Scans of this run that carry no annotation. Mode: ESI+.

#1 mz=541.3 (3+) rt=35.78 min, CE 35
491.6 1069, 509.9 697, 525.9 711, 680.1 522, 736.9 10000

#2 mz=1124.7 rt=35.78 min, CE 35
994.6 715, 995.6 773, 1038.7 478, 1065.8 9536, 1066.7 10000, 1105.7 1844, 1106.7 3008

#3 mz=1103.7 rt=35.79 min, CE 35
339.3 471, 485.2 897, 486.3 2218, 487.2 1094, 488.2 584, 505.3 539, 607.3 446, 608.3 994, 609.2 594, 647.5 961, 648.4 2360, 649.4 1321, 665.2 3218, 666.3 10000, 667.3 6465, 893.5 850, 894.3 577, 971.9 799, 1044.4 758, 1045.5 2507, 1075.4 710, 1084.8 701, 1085.7 4590

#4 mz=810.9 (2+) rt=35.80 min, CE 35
665.9 817, 666.6 765, 680.1 5063, 680.9 610, 722.7 1327, 736.6 10000, 737.4 867, 788.1 1621, 793.6 526, 1065.6 427, 1164.5 1687, 1165.6 905, 1221.5 684

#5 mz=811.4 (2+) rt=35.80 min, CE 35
666.2 1443, 680.2 6777, 681.0 1082, 722.7 1440, 727.8 422, 736.3 5830, 737.1 10000, 787.9 1108, 788.6 2145, 793.3 621, 794.1 569, 801.8 746, 994.4 549, 1065.5 699, 1066.4 588, 1164.5 1696, 1165.5 1730, 1166.7 443, 1221.5 562, 1222.5 658

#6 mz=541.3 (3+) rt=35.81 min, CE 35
491.6 958, 509.9 895, 525.8 538, 680.2 565, 736.9 10000

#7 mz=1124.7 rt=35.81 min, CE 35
994.6 517, 995.7 711, 1037.8 414, 1065.7 8755, 1066.6 10000, 1105.7 1984, 1106.7 2715

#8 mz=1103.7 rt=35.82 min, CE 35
339.3 562, 340.4 439, 485.3 851, 486.4 2000, 487.3 1587, 537.4 565, 580.2 424, 607.3 508, 608.3 1304, 634.5 461, 647.5 1919, 648.3 2686, 649.4 1993, 665.3 3982, 666.3 10000, 667.4 8179, 704.4 449, 746.5 405, 836.3 421, 876.1 476, 892.4 793, 893.4 893, 894.2 1025, 972.5 682, 989.6 475, 990.6 754, 1045.5 3196, 1085.7 6626

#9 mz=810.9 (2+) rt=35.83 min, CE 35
666.1 1357, 679.8 2847, 680.5 2622, 722.5 1078, 727.7 566, 736.6 10000, 737.5 908, 788.2 1805, 793.5 541, 1065.5 836, 1164.5 1841, 1165.6 1100, 1221.6 809, 1222.6 476

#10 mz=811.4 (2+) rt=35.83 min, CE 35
666.1 1185, 667.0 440, 680.2 4561, 681.0 1227, 722.4 447, 723.1 1063, 727.6 416, 736.7 10000, 737.5 2330, 787.7 656, 788.6 1661, 793.3 530, 801.8 938, 1065.5 525, 1066.5 618, 1164.6 1226, 1165.5 1245, 1166.6 403, 1221.6 451, 1222.6 538

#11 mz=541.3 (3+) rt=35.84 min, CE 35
491.5 1356, 509.9 874, 526.0 659, 680.3 439, 736.8 10000, 737.4 1368

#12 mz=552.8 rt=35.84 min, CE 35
212.3 1411, 324.3 1821, 396.3 3005, 397.3 1808, 420.4 2522, 426.0 4724, 438.8 2913, 457.0 10000, 460.7 3911, 468.1 1931, 472.4 2410, 481.4 3948, 482.1 1398, 488.8 3052, 490.0 3352, 496.0 3647, 504.8 4153, 511.3 1836, 519.7 4417, 526.6 2268, 527.9 6426, 528.5 1558, 529.5 3088, 530.4 2242, 533.4 2673, 534.4 2357, 541.7 5864, 542.4 2979

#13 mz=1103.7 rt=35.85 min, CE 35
339.1 506, 357.1 484, 392.3 719, 485.4 2096, 486.3 1710, 487.3 1869, 536.2 679, 537.2 526, 608.4 1367, 647.3 1451, 648.3 2773, 649.3 2064, 665.3 4758, 666.3 10000, 667.3 8291, 731.3 414, 746.4 564, 892.5 703, 893.5 1727, 894.5 760, 971.6 662, 972.6 825, 989.4 504, 990.5 762, 1044.6 1361, 1045.5 2291, 1084.7 2395, 1085.7 4670

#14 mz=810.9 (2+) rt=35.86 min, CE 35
538.3 414, 666.1 1957, 680.1 7134, 680.9 675, 722.4 979, 723.1 730, 727.4 451, 736.4 10000, 737.0 7075, 787.9 1553, 788.6 1466, 792.9 518, 793.7 981, 801.7 493, 994.5 648, 1065.5 1302, 1066.4 491, 1164.5 2756, 1165.5 1594, 1221.6 1130, 1222.6 637

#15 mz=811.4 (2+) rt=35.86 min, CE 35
666.2 2104, 667.1 657, 680.3 7715, 722.7 1453, 723.5 480, 727.7 552, 736.4 6992, 737.1 10000, 737.9 1129, 788.2 2061, 789.0 1100, 793.7 1731, 801.9 756, 1065.6 749, 1066.6 542, 1164.6 1381, 1165.6 2427, 1166.6 715, 1221.6 729, 1222.7 1059

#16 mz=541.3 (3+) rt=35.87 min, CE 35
491.7 1388, 498.2 442, 509.9 1123, 526.2 481, 680.3 723, 736.8 10000, 737.4 1824

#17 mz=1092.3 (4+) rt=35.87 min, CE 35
425.4 1912, 709.5 2203, 736.6 412, 838.3 3682, 935.4 3674, 963.9 2277, 977.7 2583, 978.8 653, 983.5 1309, 985.9 914, 1001.3 2196, 1055.1 5776, 1059.0 2578, 1064.2 850, 1074.0 10000, 1105.3 5518, 1350.6 5879, 1362.5 6743

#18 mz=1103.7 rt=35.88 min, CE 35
339.0 607, 340.1 740, 485.3 1166, 486.3 2224, 487.3 1179, 504.4 588, 505.4 472, 608.2 950, 609.3 981, 633.3 450, 647.3 726, 648.3 2756, 649.2 3042, 665.3 4961, 666.3 9194, 667.4 10000, 746.3 683, 747.4 650, 892.4 619, 893.4 1732, 894.4 550, 971.7 742, 972.5 1199, 989.8 503, 990.5 930, 1044.4 587, 1045.4 2583, 1085.6 7349

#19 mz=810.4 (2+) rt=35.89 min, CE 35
308.3 550, 439.3 421, 665.8 1268, 666.5 754, 680.1 7339, 680.9 898, 722.7 2117, 727.8 504, 736.3 9297, 737.0 10000, 788.1 2954, 792.8 482, 793.7 922, 801.7 411, 994.5 577, 1065.5 1083, 1066.6 562, 1164.6 2812, 1165.6 1597, 1166.7 463, 1221.6 1136, 1222.5 673

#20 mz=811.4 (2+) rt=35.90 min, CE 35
666.2 1287, 680.2 5225, 681.1 1249, 722.3 562, 723.1 1182, 728.2 510, 736.7 10000, 737.5 3096, 788.3 1797, 789.1 875, 793.5 1178, 801.8 402, 1065.4 598, 1066.4 536, 1164.5 1416, 1165.6 1703, 1166.6 510, 1222.6 701

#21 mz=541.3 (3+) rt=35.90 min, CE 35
491.5 1052, 509.8 958, 526.0 540, 736.8 10000, 737.4 894

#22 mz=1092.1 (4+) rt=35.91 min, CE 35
659.1 3389, 673.1 7793, 751.2 1895, 896.1 1168, 977.6 1350, 978.4 2029, 1059.2 1907, 1075.5 4893, 1313.5 10000, 1362.6 5024

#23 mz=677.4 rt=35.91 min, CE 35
332.3 8994, 394.5 4714, 447.3 4634, 493.2 2239, 571.3 7539, 578.0 10000, 619.2 3237, 631.9 2236, 632.6 6621, 649.2 3540

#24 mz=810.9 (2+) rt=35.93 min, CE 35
666.1 1137, 680.1 4373, 681.0 789, 722.5 1117, 736.6 10000, 737.5 1056, 788.1 1678, 793.1 565, 801.8 497, 994.4 496, 1065.4 629, 1066.5 401, 1164.6 1851, 1165.6 695, 1221.6 580

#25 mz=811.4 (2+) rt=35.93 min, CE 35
308.2 426, 666.2 1547, 667.1 472, 680.1 5059, 681.0 1482, 722.7 1558, 728.0 701, 736.3 4636, 737.0 10000, 787.9 956, 788.6 1963, 793.5 1127, 801.6 531, 1065.5 585, 1066.5 649, 1164.6 1672, 1165.6 1725, 1166.5 407, 1221.7 660, 1222.6 642

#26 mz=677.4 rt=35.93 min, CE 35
340.4 1982, 428.4 10000, 495.7 2900, 501.4 2581, 503.4 2489, 558.9 9863, 583.1 1974, 635.2 5815, 659.6 1675

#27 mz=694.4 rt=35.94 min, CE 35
243.7 1899, 261.4 3701, 300.5 915, 335.5 2109, 353.1 9243, 455.4 999, 497.4 8877, 514.7 8345, 517.6 1904, 609.4 1298, 614.3 5713, 643.5 723, 659.5 5913, 675.4 1417, 676.3 1693, 677.4 10000

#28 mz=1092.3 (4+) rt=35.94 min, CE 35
474.8 1192, 605.5 2949, 622.5 10000, 683.5 840, 702.5 958, 861.6 1181, 867.1 1779, 884.6 842, 925.5 1191, 949.6 5674, 973.5 7622, 989.3 959, 1001.5 4089, 1063.4 4165, 1064.4 8218, 1074.7 2292, 1220.7 3811, 1638.3 964

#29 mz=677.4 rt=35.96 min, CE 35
223.1 782, 262.3 945, 456.4 6934, 465.5 4172, 524.5 10000, 590.2 2549, 616.1 793, 641.6 2096

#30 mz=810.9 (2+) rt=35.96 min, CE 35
666.0 1583, 680.1 4893, 681.0 501, 722.4 1088, 723.0 417, 727.9 552, 736.6 10000, 737.4 1338, 787.8 1301, 788.4 992, 793.2 970, 793.9 466, 801.6 406, 1065.5 1049, 1164.6 2039, 1165.5 1204, 1221.5 596, 1222.5 403

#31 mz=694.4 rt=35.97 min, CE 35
279.1 3044, 352.7 2507, 483.2 976, 491.9 2659, 514.6 2271, 630.5 1029, 650.6 1648, 676.5 10000

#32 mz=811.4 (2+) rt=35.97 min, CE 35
666.4 1384, 680.3 4348, 680.9 1281, 722.8 1008, 723.4 408, 728.1 670, 736.4 1151, 737.1 10000, 738.0 578, 788.3 1194, 789.1 502, 793.8 861, 801.9 441, 1065.5 517, 1066.5 740, 1164.8 1138, 1165.6 1243, 1166.6 607, 1222.7 594

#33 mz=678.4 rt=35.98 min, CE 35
263.3 1078, 337.4 1066, 341.3 1077, 475.4 459, 489.7 1053, 518.8 464, 519.6 651, 537.4 10000, 561.7 545, 580.3 565, 588.1 1042, 616.5 444, 634.0 2063, 660.6 1379, 661.6 638

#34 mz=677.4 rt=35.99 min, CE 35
353.5 3518, 377.9 2576, 479.4 2292, 529.3 10000, 533.3 4060, 632.6 5850, 649.4 4153, 660.4 8848

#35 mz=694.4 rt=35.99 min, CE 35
225.9 6348, 293.5 5488, 408.1 10000, 650.7 1294

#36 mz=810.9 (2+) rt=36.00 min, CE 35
665.8 945, 666.4 727, 680.1 4658, 680.9 430, 722.6 847, 736.6 10000, 737.5 912, 788.1 1919, 793.4 702, 1065.5 728, 1066.5 580, 1164.5 1608, 1165.6 1077, 1221.6 638, 1222.6 462

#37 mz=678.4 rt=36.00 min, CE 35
221.2 732, 348.5 854, 504.7 837, 537.3 10000, 539.1 681, 622.1 1475, 660.4 1768

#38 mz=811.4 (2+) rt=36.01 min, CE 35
666.1 1395, 680.2 4492, 681.1 923, 722.5 433, 723.2 1028, 736.7 10000, 737.5 2106, 788.3 1869, 793.2 629, 794.0 649, 802.0 576, 1065.5 592, 1066.5 484, 1164.6 1230, 1165.6 1205, 1221.6 413, 1222.6 771

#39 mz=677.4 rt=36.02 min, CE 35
293.4 4072, 633.3 10000, 649.6 6382

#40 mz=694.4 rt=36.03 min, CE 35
243.5 1527, 261.1 468, 335.5 1576, 353.3 1343, 479.5 966, 497.2 7041, 514.3 1043, 659.3 10000, 660.6 549, 677.0 1124

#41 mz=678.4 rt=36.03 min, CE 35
257.3 2142, 273.0 880, 341.6 699, 353.1 752, 488.5 1044, 497.5 549, 515.5 851, 537.4 10000, 580.4 484, 621.2 539

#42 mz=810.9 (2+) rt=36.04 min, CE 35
308.2 433, 666.1 2244, 671.4 586, 679.9 5059, 680.5 3696, 722.6 2115, 728.0 781, 736.4 10000, 737.0 7305, 787.9 1552, 788.6 1295, 793.2 1162, 794.0 530, 801.5 577, 994.5 726, 1065.5 1351, 1066.6 725, 1164.6 2374, 1165.5 1863, 1221.6 1232, 1222.6 574

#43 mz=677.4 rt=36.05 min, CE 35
360.4 10000, 480.5 6357, 649.8 6108

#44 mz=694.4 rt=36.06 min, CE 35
261.3 4734, 344.1 8301, 359.3 3528, 465.5 4182, 497.2 2155, 536.5 4041, 578.0 5732, 617.4 10000, 663.3 2637

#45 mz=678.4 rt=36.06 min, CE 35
231.3 912, 257.1 934, 359.0 863, 442.0 858, 476.2 994, 537.3 10000, 638.6 1052

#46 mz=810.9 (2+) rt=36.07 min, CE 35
456.4 459, 666.1 2019, 679.8 6299, 680.5 4246, 722.6 2832, 727.7 1052, 736.3 10000, 737.0 8667, 788.1 2878, 789.0 471, 793.1 1295, 793.9 1098, 801.4 588, 802.0 741, 994.4 533, 1065.5 1494, 1066.6 599, 1164.6 3054, 1165.6 1589, 1221.6 966, 1222.7 715

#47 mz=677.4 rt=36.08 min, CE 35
579.2 10000, 589.1 3379

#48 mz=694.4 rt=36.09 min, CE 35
441.4 1713, 450.3 10000, 581.3 1231, 649.4 1866, 676.6 3989

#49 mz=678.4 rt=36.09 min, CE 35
261.0 737, 337.5 1017, 503.6 577, 537.3 10000, 549.3 551, 619.6 623, 661.5 588

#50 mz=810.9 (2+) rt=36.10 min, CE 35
666.1 1068, 679.8 2380, 680.4 2130, 722.6 1159, 736.6 10000, 737.5 948, 787.9 828, 788.6 806, 793.2 677, 1065.5 563, 1164.5 1505, 1165.5 886, 1221.6 673, 1222.7 450

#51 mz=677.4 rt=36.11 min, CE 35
277.3 3835, 328.6 3684, 465.1 10000, 563.3 2632

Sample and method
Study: Comparison of leaf metabolites among spinach varieties 2
Accession: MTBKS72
